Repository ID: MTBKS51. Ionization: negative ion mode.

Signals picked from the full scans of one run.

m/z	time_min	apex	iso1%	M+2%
1135.830	17.19	3.0e1	-	-
1097.771	17.19	2.6e1	-	-
967.737	17.19	1.9e1	-	-
775.570	17.20	5.4e1	48	-
701.513	17.20	5.4e1	-	-
641.464	17.20	4.7e1	-	-
883.668	17.20	4.0e1	-	-
691.519	17.20	3.8e1	-	-
1442.036	17.20	3.8e1	-	-
925.232	17.20	2.6e1	-	-
790.538	17.20	1.6e1	-	-
715.505	17.21	3.3e1	-	-
946.687	17.21	2.5e1	-	-
543.441	17.21	2.2e1	-	-
1076.758	17.21	2.1e1	-	-
120.897	17.21	1.5e1	-	-
993.743	17.22	5.7e1	-	-
1179.845	17.22	5.6e1	-	-
1033.749	17.22	5.4e1	72	-
132.902	17.22	3.9e1	-	-
406.278	17.22	3.2e1	-	-
815.612	17.22	2.7e1	-	-
934.670	17.22	2.3e1	-	-
710.580	17.22	2.2e1	-	-
847.610	17.23	5.6e1	-	-
1161.822	17.23	2.5e1	-	-
407.276	17.23	2.4e1	-	-
773.587	17.23	5.5e1	-	-
101.931	17.23	4.8e1	-	-
1021.739	17.23	4.2e1	-	-
118.900	17.23	3.9e1	-	-
218.824	17.23	1.6e1	-	-
791.626	17.24	2.5e1	-	-
1094.807	17.24	2.1e1	-	-
799.593	17.24	2.1e1	-	-
1085.756	17.24	1.9e1	-	-
601.409	17.24	1.7e1	-	-
910.686	17.24	1.6e1	-	-
781.622	17.25	4.7e1	-	-
1119.825	17.25	4.5e1	-	-
201.857	17.25	2.8e1	-	-
893.669	17.25	2.4e1	-	-
1169.823	17.25	2.2e1	96	-
653.512	17.25	2.1e1	-	-
645.488	17.25	1.5e1	-	-
795.596	17.26	5.3e1	-	-
884.664	17.26	3.4e1	-	-
972.711	17.26	1.9e1	-	-
132.868	17.27	4.9e1	-	-
932.689	17.27	4.6e1	-	-
830.610	17.27	4.3e1	-	-
848.617	17.27	4.1e1	-	-
483.338	17.27	3.8e1	-	-
707.490	17.27	3.1e1	-	-
1153.829	17.27	2.6e1	-	-
1184.841	17.27	2.0e1	-	-
860.635	17.28	4.2e1	-	-
927.678	17.28	3.8e1	-	-
1023.724	17.28	3.3e1	-	-
1149.831	17.28	2.6e1	-	-
438.344	17.28	2.4e1	-	-
1151.802	17.28	2.2e1	-	-
925.220	17.28	2.2e1	-	-
898.668	17.28	4.6e1	-	-
1033.766	17.28	4.2e1	-	-
782.603	17.28	2.9e1	-	-
891.668	17.28	2.9e1	-	-
920.680	17.29	5.4e1	-	-
113.926	17.29	4.3e1	-	-
641.483	17.29	4.1e1	-	-
701.509	17.29	3.9e1	-	-
1037.765	17.29	3.6e1	-	-
1181.847	17.29	2.9e1	-	-
1009.745	17.29	2.9e1	-	-
164.833	17.29	2.7e1	-	-
911.683	17.30	4.1e1	-	-
541.445	17.30	1.7e1	-	-
339.201	17.30	1.7e1	-	-
144.922	17.31	5.2e1	-	-
939.704	17.31	5.2e1	60	-
1105.801	17.31	3.1e1	-	-
1149.854	17.31	3.0e1	-	-
952.698	17.31	2.3e1	-	-
847.629	17.32	5.7e1	-	-
941.729	17.32	4.7e1	-	-
874.652	17.32	4.6e1	-	-
201.801	17.32	2.1e1	-	-
236.821	17.32	2.1e1	-	-
1061.768	17.33	2.7e1	-	-
234.818	17.34	6.0e1	-	-
946.681	17.34	3.3e1	-	-
728.499	17.34	3.1e1	-	-
859.630	17.34	6.1e1	-	-
485.284	17.34	4.5e1	-	-
164.837	17.34	3.4e1	-	-
137.891	17.34	3.4e1	-	-
867.648	17.34	3.0e1	-	-
1009.733	17.34	2.8e1	-	-
1051.772	17.35	4.3e1	-	-
955.718	17.35	4.3e1	57	-
1121.827	17.35	4.3e1	55	-
782.612	17.35	4.1e1	-	-
942.715	17.35	3.8e1	-	-
896.681	17.35	3.6e1	-	-
951.647	17.35	2.3e1	-	-
910.662	17.35	2.1e1	-	-
609.399	17.35	1.3e1	-	-
883.659	17.36	3.8e1	-	-
132.903	17.36	3.2e1	-	-
819.605	17.36	2.7e1	-	-
932.676	17.37	4.5e1	-	-
860.618	17.37	4.1e1	-	-
585.396	17.37	4.0e1	-	-
959.698	17.37	4.0e1	-	-
118.899	17.37	3.9e1	-	-
1106.782	17.37	2.4e1	-	-
978.709	17.38	5.7e1	-	-
1441.025	17.38	5.3e1	-	-
795.602	17.38	5.2e1	-	-
681.519	17.38	4.6e1	-	-
1021.722	17.38	4.6e1	-	-
921.686	17.38	3.7e1	-	-
1106.820	17.38	3.0e1	-	-
1094.789	17.38	2.3e1	-	-
825.645	17.38	1.5e1	-	-
925.696	17.39	5.8e1	56	77
914.685	17.39	5.3e1	-	-
797.584	17.39	4.3e1	-	-
742.512	17.39	3.8e1	-	-
791.580	17.39	3.0e1	-	-
1087.755	17.39	2.4e1	-	-
563.448	17.39	2.2e1	-	-
201.858	17.39	2.1e1	-	-
1059.742	17.39	2.1e1	-	-
972.740	17.39	1.7e1	-	-
705.592	17.39	1.5e1	-	-
155.866	17.39	1.4e1	-	-
132.867	17.39	6.1e1	-	-
1036.768	17.39	5.8e1	-	-
101.934	17.39	5.7e1	-	-
993.743	17.39	5.5e1	49	-
113.927	17.39	5.0e1	-	-
1007.735	17.39	4.8e1	-	-
775.593	17.39	4.6e1	-	-
893.665	17.39	3.2e1	-	-
1105.798	17.39	3.2e1	-	-
881.650	17.39	2.6e1	-	-
1163.834	17.39	1.7e1	-	-
805.617	17.40	5.6e1	-	-
941.716	17.40	5.3e1	-	-
831.617	17.40	5.3e1	-	-
1033.768	17.40	4.3e1	88	-
1047.753	17.40	3.2e1	-	-
1133.823	17.40	2.7e1	-	-
469.326	17.40	2.4e1	-	-
1045.763	17.40	2.0e1	-	-
507.381	17.40	2.0e1	-	-
1135.820	17.41	3.2e1	69	-
806.635	17.41	2.9e1	-	-
773.614	17.41	2.4e1	-	-
906.684	17.41	1.9e1	-	-
1093.805	17.42	3.6e1	-	-
164.836	17.42	3.2e1	-	-
438.341	17.42	2.0e1	-	-
1017.712	17.42	1.9e1	-	-
805.605	17.43	4.4e1	-	-
1080.799	17.43	4.1e1	-	-
755.559	17.43	3.3e1	-	-
830.616	17.43	2.2e1	-	-
979.700	17.44	4.3e1	-	-
735.541	17.44	3.5e1	-	-
505.332	17.45	2.8e1	-	-
639.487	17.45	2.1e1	-	-
1183.820	17.45	3.4e1	-	-
785.576	17.45	3.2e1	-	-
816.609	17.45	2.1e1	-	-
954.648	17.45	1.8e1	-	-
895.671	17.46	4.8e1	-	-
1091.793	17.46	4.1e1	66	-
932.664	17.46	3.7e1	-	-
928.703	17.46	3.4e1	-	-
1075.756	17.46	3.1e1	-	-
132.900	17.46	3.1e1	-	-
806.611	17.46	2.6e1	-	-
1010.739	17.46	1.9e1	-	-
1021.737	17.47	4.7e1	-	-
820.539	17.47	3.7e1	-	-
925.241	17.47	2.5e1	-	-
790.557	17.47	1.9e1	-	-
926.222	17.47	1.7e1	-	-
700.518	17.48	5.7e1	-	-
914.684	17.48	4.9e1	-	-
1037.742	17.48	3.8e1	-	-
782.632	17.48	3.0e1	-	-
1133.841	17.48	2.4e1	-	-
1087.759	17.48	1.8e1	-	-
349.238	17.49	4.0e1	-	-
653.493	17.49	3.2e1	-	-
841.642	17.49	2.0e1	-	-
1151.848	17.49	1.8e1	-	-
